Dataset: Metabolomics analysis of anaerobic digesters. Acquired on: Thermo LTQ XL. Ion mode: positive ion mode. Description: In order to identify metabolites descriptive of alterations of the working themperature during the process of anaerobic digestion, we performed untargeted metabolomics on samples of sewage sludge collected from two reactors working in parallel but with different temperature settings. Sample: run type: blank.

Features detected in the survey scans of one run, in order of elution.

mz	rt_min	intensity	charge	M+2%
571.219	21.48	9.3e3	-	-
164.080	21.50	2.6e4	-	-
163.968	21.50	1.1e4	-	-
297.991	21.54	1.0e4	-	-
64.015	21.56	4.3e4	-	-
326.068	21.56	2.1e4	-	-
60.044	21.57	3.4e5	-	-
232.018	21.57	1.5e4	-	-
294.895	21.57	1.1e4	-	-
309.097	21.57	1.0e4	-	-
345.170	21.57	1.0e4	-	-
222.152	21.57	9.3e3	-	-
269.106	21.57	9.0e3	-	-
77.004	21.57	8.4e3	-	-
99.091	21.59	1.8e4	-	-
130.492	21.59	1.3e4	-	-
243.287	21.59	8.4e3	-	-
286.120	21.60	4.9e4	-	-
286.107	21.60	4.0e4	-	-
146.093	21.60	2.3e4	-	-
286.099	21.60	1.7e4	-	-
324.061	21.60	1.3e4	-	-
193.143	21.60	9.5e3	-	-
98.975	21.60	9.5e3	-	-
74.097	21.60	8.0e3	-	-
195.087	21.60	8.0e3	-	-
60.044	21.62	3.0e5	-	-
124.087	21.62	1.2e4	-	-
114.091	21.63	3.3e4	-	-
286.122	21.64	3.2e4	-	-
164.140	21.64	2.5e4	-	-
193.145	21.64	8.7e3	-	-
165.050	21.64	8.0e3	-	-
201.026	21.66	1.5e4	-	-
447.641	21.66	8.2e3	-	-
204.141	21.68	2.3e4	-	-
288.117	21.68	1.9e4	-	-
256.964	21.68	1.0e4	-	-
176.139	21.68	9.4e3	-	-
123.091	21.69	2.3e5	-	-
64.015	21.69	3.7e4	-	-
166.114	21.69	3.0e4	-	-
60.044	21.70	3.1e5	-	-
235.944	21.70	9.5e3	-	-
146.099	21.72	2.3e4	-	-
326.067	21.74	2.6e4	-	-
99.091	21.74	1.6e4	-	-
255.955	21.74	8.1e3	-	-
164.104	21.80	4.7e4	-	-
164.141	21.80	1.7e4	-	-
166.115	21.80	1.6e4	-	-
164.120	21.81	2.4e4	-	-
286.131	21.81	1.1e4	-	-
164.106	21.83	1.1e5	-	-
286.122	21.83	4.0e4	-	-
164.097	21.83	2.3e4	-	-
166.112	21.83	2.0e4	-	-
60.044	21.84	3.3e5	-	-
288.117	21.84	1.9e4	-	-
79.989	21.86	2.5e5	-	-
268.097	21.86	3.7e4	1	20
170.128	21.86	1.4e4	-	-
164.128	21.86	1.3e4	-	-
164.125	21.86	1.2e4	-	-
234.945	21.86	8.5e3	-	-
571.219	21.87	8.7e3	-	-
325.073	21.90	3.1e4	-	-
269.103	21.90	8.1e3	-	-
112.895	21.92	8.4e3	-	-
64.015	21.93	4.4e4	-	-
182.031	21.93	8.4e3	-	-
286.107	21.95	4.0e4	-	-
164.087	21.98	1.0e4	-	-
59.061	21.98	8.3e3	-	-
164.133	21.98	8.2e3	-	-
326.066	21.99	2.1e4	-	-
165.115	21.99	1.9e4	-	-
286.127	21.99	1.5e4	-	-
165.050	21.99	1.1e4	-	-
114.091	22.01	2.5e4	-	-
164.106	22.02	1.6e5	-	-
130.156	22.02	1.5e4	-	-
266.157	22.02	8.6e3	-	-
146.095	22.05	1.7e4	-	-
196.901	22.05	8.2e3	-	-
447.641	22.07	1.1e4	-	-
164.083	22.07	9.0e3	-	-
268.098	22.08	3.3e4	1	-
164.171	22.08	3.1e4	-	-
204.141	22.08	1.9e4	-	-
406.202	22.08	9.5e3	-	-
286.099	22.10	1.6e4	-	-
593.202	22.10	1.0e4	-	-
101.071	22.11	1.7e4	-	-
286.129	22.11	1.4e4	-	-
166.107	22.12	3.5e5	-	-
286.098	22.12	1.2e4	-	-
324.061	22.12	8.6e3	-	-
146.093	22.14	2.8e4	-	-
114.091	22.14	2.4e4	-	-
325.073	22.15	3.6e4	-	-
101.071	22.15	1.2e4	-	-
269.097	22.17	9.2e3	-	-
288.117	22.18	2.6e4	-	-
297.991	22.18	1.1e4	-	-
184.045	22.18	9.7e3	-	-
77.004	22.21	1.1e4	-	-
324.062	22.21	1.1e4	-	-
89.071	22.21	9.5e3	-	-
144.982	22.23	1.3e4	-	-
164.106	22.24	1.1e5	-	-
146.980	22.24	1.2e4	-	-
269.105	22.24	8.2e3	-	-
286.108	22.26	3.7e4	-	-
167.110	22.26	1.5e4	-	-
458.347	22.26	8.0e3	-	-
124.087	22.27	1.0e4	-	-
147.097	22.27	9.2e3	-	-
234.945	22.27	8.6e3	-	-
99.091	22.32	1.4e4	-	-
571.220	22.32	8.6e3	-	-
164.103	22.33	3.8e4	-	-
325.072	22.33	2.1e4	-	-
79.989	22.35	2.4e5	-	-
326.067	22.35	2.4e4	-	-
164.095	22.35	1.7e4	-	-
60.044	22.37	3.0e5	-	-
610.178	22.38	8.1e3	-	-
325.073	22.39	3.8e4	-	-
146.093	22.39	2.3e4	-	-
165.050	22.39	9.2e3	-	-
449.216	22.41	2.6e4	-	-
286.097	22.43	1.0e4	-	-
178.125	22.45	3.6e4	-	-
75.099	22.45	1.3e4	-	-
201.026	22.45	9.3e3	-	-
164.134	22.45	9.0e3	-	-
269.101	22.47	1.2e4	-	-
164.093	22.50	1.2e4	-	-
164.140	22.52	2.1e4	-	-
279.159	22.52	1.5e4	-	-
384.082	22.52	1.2e4	-	-
81.988	22.53	1.1e4	-	-
286.107	22.55	3.4e4	-	-
164.136	22.56	8.5e3	-	-
77.004	22.59	1.2e4	-	-
286.131	22.59	1.2e4	-	-
164.131	22.59	1.0e4	-	-
164.140	22.61	2.6e4	-	-
571.219	22.61	8.2e3	-	-
101.071	22.62	1.7e4	-	-
286.125	22.62	1.1e4	-	-
270.094	22.62	9.0e3	-	-
60.044	22.64	2.7e5	-	-
345.170	22.64	1.3e4	-	-
610.177	22.64	8.2e3	-	-
326.067	22.65	2.2e4	-	-
286.104	22.67	1.0e4	-	-
182.032	22.67	9.7e3	-	-
306.264	22.67	9.0e3	-	-
146.099	22.70	1.9e4	-	-
166.107	22.71	3.3e5	-	-
164.140	22.71	2.8e4	-	-
146.094	22.71	2.3e4	-	-
553.208	22.71	2.0e4	-	-
289.113	22.71	1.6e4	-	-
123.091	22.73	1.8e5	-	-
164.117	22.73	4.7e4	-	-
212.086	22.73	2.1e4	-	-
164.128	22.73	1.2e4	-	-
286.129	22.73	1.0e4	-	-
81.988	22.73	1.0e4	-	-
166.116	22.74	1.1e4	-	-
64.015	22.76	4.6e4	-	-
146.093	22.76	2.3e4	-	-
593.201	22.76	8.3e3	-	-
99.091	22.77	1.0e4	-	-
164.107	22.79	1.3e5	-	-
325.073	22.80	3.1e4	-	-
164.140	22.80	1.9e4	-	-
146.099	22.80	1.6e4	-	-
268.098	22.82	2.5e4	-	-
164.134	22.82	8.0e3	-	-
77.004	22.83	1.2e4	-	-
346.163	22.83	9.3e3	-	-
207.159	22.85	1.6e4	-	-
60.044	22.86	2.8e5	-	-
114.091	22.86	2.3e4	-	-
286.129	22.86	1.2e4	-	-
267.172	22.86	8.9e3	-	-
287.121	22.89	8.6e3	-	-
164.091	22.91	9.6e3	-	-
164.079	22.92	1.9e4	-	-
164.117	22.94	4.4e4	-	-
325.073	22.94	3.0e4	-	-
164.122	22.94	2.1e4	-	-
326.068	22.94	1.7e4	-	-
59.061	22.94	1.2e4	-	-
286.106	22.95	2.9e4	-	-
326.065	22.95	1.8e4	-	-
